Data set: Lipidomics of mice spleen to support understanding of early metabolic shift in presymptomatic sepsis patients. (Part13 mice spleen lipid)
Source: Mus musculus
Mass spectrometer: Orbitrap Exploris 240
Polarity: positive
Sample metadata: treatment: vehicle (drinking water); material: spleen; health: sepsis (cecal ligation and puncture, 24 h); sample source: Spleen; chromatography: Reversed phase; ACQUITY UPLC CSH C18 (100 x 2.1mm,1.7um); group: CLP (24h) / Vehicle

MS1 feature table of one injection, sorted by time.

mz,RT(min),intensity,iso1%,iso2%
690.141,2.14,3.7e5,-,-
892.440,2.14,3.3e5,-,-
483.226,2.15,7.0e5,-,-
678.470,2.15,3.2e5,48,-
626.484,2.16,5.4e5,38,-
499.189,2.16,4.6e5,-,-
685.578,2.17,3.4e6,-,-
707.503,2.17,3.1e6,45,17
713.512,2.17,3.0e6,40,10
690.533,2.17,2.7e6,-,-
714.473,2.17,1.8e6,47,13
685.520,2.17,1.6e6,31,-
735.486,2.17,1.5e6,38,39
683.544,2.17,1.4e6,30,-
762.504,2.17,1.2e6,39,-
1037.772,2.17,1.2e6,62,-
680.535,2.17,1.0e6,77,-
797.476,2.17,8.3e5,44,15
712.515,2.17,7.4e5,-,-
704.585,2.17,7.1e5,33,-
706.507,2.17,6.7e5,-,-
399.259,2.17,6.4e5,28,-
371.240,2.17,5.6e5,-,-
798.425,2.17,5.5e5,-,-
769.472,2.17,5.4e5,51,-
685.030,2.17,5.0e5,-,-
369.240,2.17,4.3e5,-,-
706.991,2.17,3.9e5,47,-
729.486,2.17,3.9e5,42,-
408.368,2.17,3.9e5,23,-
813.501,2.17,3.5e5,-,-
712.589,2.17,3.4e5,-,-
401.247,2.17,3.3e5,30,-
1036.775,2.17,3.1e5,-,-
669.548,2.17,2.9e5,48,-
413.324,2.17,2.8e5,-,-
709.541,2.17,2.7e5,49,-
748.994,2.17,2.7e5,92,-
688.524,2.17,2.6e5,-,-
313.274,2.18,2.4e6,21,-
331.284,2.18,1.7e6,21,-
729.536,2.18,7.4e5,53,34
432.227,2.18,3.9e5,-,-
425.222,2.18,3.8e5,23,-
891.602,2.18,2.9e5,-,-
342.337,2.18,2.8e5,-,-
373.082,2.18,2.7e5,32,-
447.099,2.19,1.2e6,35,23
651.536,2.19,3.0e5,-,-
736.452,2.19,2.9e5,-,-
533.280,2.20,1.4e6,47,10
799.429,2.20,3.2e5,-,-
601.440,2.20,2.7e5,68,-
579.427,2.21,3.5e5,35,-
599.114,2.21,3.4e5,43,-
714.605,2.22,1.5e6,40,-
614.143,2.22,1.2e6,60,39
582.458,2.22,8.0e5,32,-
210.185,2.22,7.5e5,-,-
597.116,2.22,7.0e5,-,-
362.303,2.22,5.2e5,-,-
713.612,2.22,3.5e5,-,-
250.178,2.23,1.8e6,15,-
424.282,2.23,1.7e6,27,-
226.180,2.23,1.4e6,14,-
211.169,2.23,1.4e6,13,-
742.636,2.23,1.4e6,47,12
227.212,2.23,1.0e6,14,-
266.173,2.23,1.0e6,-,-
209.154,2.23,9.8e5,-,-
505.087,2.23,9.3e5,40,33
221.175,2.23,9.2e5,-,-
244.191,2.23,7.9e5,-,-
375.094,2.23,6.5e5,-,-
771.646,2.23,5.4e5,-,-
229.180,2.23,3.4e5,-,-
728.624,2.23,3.4e5,60,-
741.639,2.23,3.3e5,-,-
406.293,2.23,3.3e5,-,-
270.243,2.23,2.9e5,-,-
271.227,2.23,2.7e5,-,-
445.400,2.24,3.4e6,26,4
448.185,2.24,1.9e6,28,14
476.217,2.24,1.5e6,35,22
347.316,2.24,3.6e5,-,-
431.159,2.24,3.5e5,42,-
490.232,2.24,2.9e5,-,-
557.414,2.24,2.6e5,85,-
778.672,2.25,3.2e5,-,-
484.417,2.25,2.8e5,-,-
690.141,2.27,1.9e6,64,47
718.172,2.27,6.1e5,70,43
540.124,2.28,2.3e6,50,31
523.097,2.28,1.8e6,44,32
538.431,2.28,8.6e5,29,-
568.156,2.28,7.3e5,58,38
561.053,2.28,3.2e5,-,-
706.192,2.28,2.7e5,-,-
510.392,2.29,2.8e5,35,-
446.121,2.32,3.4e5,-,-
494.173,2.32,2.6e5,44,26
538.388,2.33,2.9e5,33,-
466.329,2.34,1.2e6,26,4
494.405,2.34,6.2e5,30,-
874.483,2.34,4.8e5,71,42
725.278,2.34,3.1e5,50,34
623.064,2.34,2.9e5,46,37
519.139,2.36,2.0e6,49,35
424.415,2.36,1.3e6,34,5
463.131,2.36,8.5e5,40,25
480.157,2.36,6.7e5,40,29
547.083,2.36,4.7e5,44,34
704.193,2.37,8.4e5,64,50
466.426,2.39,6.9e5,32,-
579.106,2.39,3.8e5,59,40
615.143,2.39,2.9e5,-,-
597.116,2.40,7.2e5,58,41
718.172,2.41,3.4e5,66,54
450.379,2.41,3.0e5,24,-
582.207,2.42,2.3e6,46,32
447.099,2.42,1.7e6,41,24
690.141,2.42,1.4e6,63,51
424.283,2.43,8.0e5,24,-
559.132,2.43,6.6e5,48,32
575.105,2.43,5.6e5,49,39
299.062,2.43,5.4e5,-,-
245.175,2.43,3.6e5,15,-
597.224,2.43,3.5e5,-,-
214.918,2.43,2.6e5,-,-
228.196,2.44,3.5e6,14,-
445.400,2.44,1.9e6,27,3
244.191,2.44,1.3e6,14,-
250.178,2.44,1.0e6,16,-
408.309,2.44,7.6e5,24,-
226.180,2.44,6.1e5,16,-
211.169,2.44,5.8e5,-,-
209.154,2.44,4.4e5,16,-
221.175,2.44,2.8e5,-,-
484.436,2.46,7.0e5,37,5
704.193,2.50,4.6e5,68,50
421.195,2.53,5.8e5,26,-
614.143,2.56,8.4e5,61,43
597.116,2.56,6.4e5,59,41
469.081,2.60,1.5e6,39,24
447.100,2.60,1.2e6,40,24
429.089,2.60,8.3e5,39,25
464.126,2.60,6.3e5,42,25
547.402,2.60,5.9e5,37,-
485.055,2.60,4.7e5,40,36
474.313,2.60,3.4e5,32,-
340.394,2.64,1.1e6,26,3
410.399,2.66,1.4e6,31,4
519.139,2.66,6.5e5,47,28
690.141,2.68,3.4e5,-,-
297.279,2.72,1.9e6,19,3
379.282,2.72,7.0e5,22,-
402.358,2.72,4.3e5,24,-
357.300,2.72,3.5e5,21,-
265.253,2.72,3.2e5,22,-
530.376,2.74,9.7e5,34,6
457.287,2.74,5.0e5,31,-
614.179,2.74,3.4e5,52,45
456.360,2.78,2.7e5,31,-
421.195,2.79,4.0e5,27,-
431.364,2.79,2.8e5,34,-
455.334,2.80,4.3e5,24,-
415.342,2.81,4.3e5,27,-
614.143,2.85,3.2e5,-,-
295.300,2.87,4.2e5,-,-
358.067,2.91,1.9e6,-,-
655.206,2.91,1.8e6,-,-
248.059,2.91,1.7e6,-,-
643.210,2.92,3.7e6,64,-
630.125,2.92,3.6e6,-,-
686.256,2.92,3.5e6,-,-
297.083,2.92,3.3e6,-,-
268.978,2.92,2.4e6,-,-
227.022,2.93,2.9e6,-,-
359.028,2.93,2.8e6,-,-
227.452,2.93,2.4e6,-,-
577.126,2.93,1.7e6,-,-
672.205,2.93,1.6e6,-,-
281.052,2.93,1.5e6,-,-
375.096,2.95,3.5e6,-,-
207.033,2.95,2.9e6,-,-
674.238,2.98,7.1e5,-,-
764.159,2.99,8.5e5,56,-
367.227,3.01,3.1e5,-,-
746.596,3.02,1.1e6,-,-
312.362,3.02,1.1e6,30,-
443.268,3.02,9.5e5,-,-
579.105,3.02,5.3e5,59,69
766.159,3.02,5.0e5,59,-
742.637,3.02,4.8e5,-,-
597.117,3.02,4.7e5,57,-
747.592,3.03,3.4e6,44,-
588.418,3.03,2.0e6,49,11
515.328,3.03,1.7e6,33,-
310.310,3.03,1.1e6,-,-
763.566,3.03,8.7e5,53,-
